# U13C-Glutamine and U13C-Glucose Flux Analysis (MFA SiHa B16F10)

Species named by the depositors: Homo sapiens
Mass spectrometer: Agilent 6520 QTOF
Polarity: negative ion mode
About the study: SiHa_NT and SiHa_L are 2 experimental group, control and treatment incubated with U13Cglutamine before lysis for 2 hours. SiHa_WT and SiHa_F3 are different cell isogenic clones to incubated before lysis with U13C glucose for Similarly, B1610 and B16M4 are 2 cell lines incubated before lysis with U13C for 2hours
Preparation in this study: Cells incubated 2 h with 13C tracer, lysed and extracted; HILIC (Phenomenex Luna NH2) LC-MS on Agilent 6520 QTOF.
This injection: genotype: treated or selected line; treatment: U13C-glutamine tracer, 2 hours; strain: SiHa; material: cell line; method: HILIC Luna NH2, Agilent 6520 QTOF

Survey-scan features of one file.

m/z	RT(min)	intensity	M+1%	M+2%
261.057	31.06	1.1e3	-	-
294.888	31.09	1.5e3	-	-
192.903	31.09	1.5e3	-	-
192.069	31.09	1.3e3	-	-
882.594	31.11	1.0e3	-	-
599.233	31.16	1.4e3	-	-
272.103	31.18	1.2e3	-	-
847.630	31.26	3.1e3	-	-
264.006	31.26	1.2e3	-	-
257.927	31.26	1.2e3	-	-
194.904	31.29	1.7e3	-	-
294.891	31.29	1.5e3	-	-
822.585	31.29	1.1e3	-	-
220.064	31.29	9.8e2	-	-
463.323	31.31	1.2e3	-	-
171.138	31.34	1.0e3	-	-
752.563	31.34	9.9e2	-	-
443.130	31.36	1.6e3	-	-
334.143	31.38	1.2e3	-	-
253.020	31.39	2.1e3	-	-
318.149	31.39	1.2e3	-	-
465.149	31.41	1.4e3	-	-
850.610	31.41	1.0e3	-	-
727.563	31.48	1.2e3	-	-
212.076	31.48	1.1e3	-	-
233.046	31.49	2.1e3	-	-
293.890	31.49	1.6e3	-	-
727.552	31.53	1.0e3	-	-
234.922	31.54	2.0e3	-	-
294.889	31.54	1.2e3	-	-
196.903	31.54	1.0e3	-	-
150.938	31.56	1.4e3	-	-
635.209	31.56	1.1e3	-	-
439.876	31.58	9.8e2	-	-
820.585	31.59	1.3e3	-	-
289.059	31.61	2.9e3	-	-
257.923	31.61	1.1e3	-	-
176.929	31.61	9.8e2	-	-
875.631	31.63	1.3e3	-	-
286.101	31.63	1.0e3	-	-
874.644	31.66	2.5e3	-	-
849.608	31.66	2.5e3	-	-
196.908	31.66	1.1e3	-	-
325.029	31.68	1.9e3	-	-
214.912	31.68	1.2e3	-	-
728.558	31.69	3.1e3	-	-
249.025	31.69	2.0e3	-	-
465.151	31.74	1.5e3	-	-
412.823	31.76	1.4e3	-	-
457.836	31.76	1.0e3	-	-
291.099	31.79	1.2e3	-	-
318.887	31.81	1.5e3	-	-
722.511	31.81	1.1e3	-	-
327.024	31.81	1.0e3	-	-
272.100	31.83	1.1e3	-	-
209.066	31.83	1.1e3	-	-
277.120	31.83	1.0e3	-	-
150.936	31.83	1.0e3	-	-
256.234	31.83	1.0e3	-	-
176.931	31.86	1.1e3	-	-
171.137	31.86	9.7e2	-	-
249.031	31.88	2.5e3	-	-
434.968	31.93	1.2e3	-	-
293.893	31.98	9.9e2	-	-
266.150	32.03	1.5e3	-	-
264.007	32.03	1.3e3	-	-
192.901	32.03	1.3e3	-	-
442.135	32.03	1.2e3	-	-
409.240	32.06	1.1e3	-	-
967.999	32.08	1.2e3	-	-
247.045	32.09	3.1e3	-	-
729.561	32.09	1.4e3	43	-
195.035	32.11	1.1e3	-	-
138.937	32.11	1.1e3	-	-
196.994	32.13	1.1e3	-	-
277.121	32.14	9.8e2	-	-
227.201	32.18	1.9e3	-	-
465.160	32.19	1.6e3	-	-
294.890	32.24	1.1e3	-	-
792.546	32.26	1.4e3	-	-
194.936	32.28	2.4e3	12	-
443.127	32.29	1.4e3	-	-
356.992	32.31	2.2e3	-	-
234.922	32.31	1.9e3	-	-
209.067	32.33	1.3e3	-	-
274.882	32.34	1.7e3	-	-
434.970	32.34	1.5e3	-	-
790.558	32.34	1.5e3	-	-
263.099	32.34	1.0e3	-	-
249.031	32.36	2.2e3	-	-
253.020	32.36	2.0e3	-	-
195.035	32.36	1.3e3	-	-
196.903	32.41	1.0e3	-	-
306.075	32.43	1.8e3	29	-
744.553	32.43	1.0e3	-	-
264.009	32.44	9.9e2	-	-
270.881	32.46	2.0e3	-	-
819.576	32.48	9.9e2	-	-
290.061	32.51	9.9e2	-	-
380.905	32.58	1.3e3	-	-
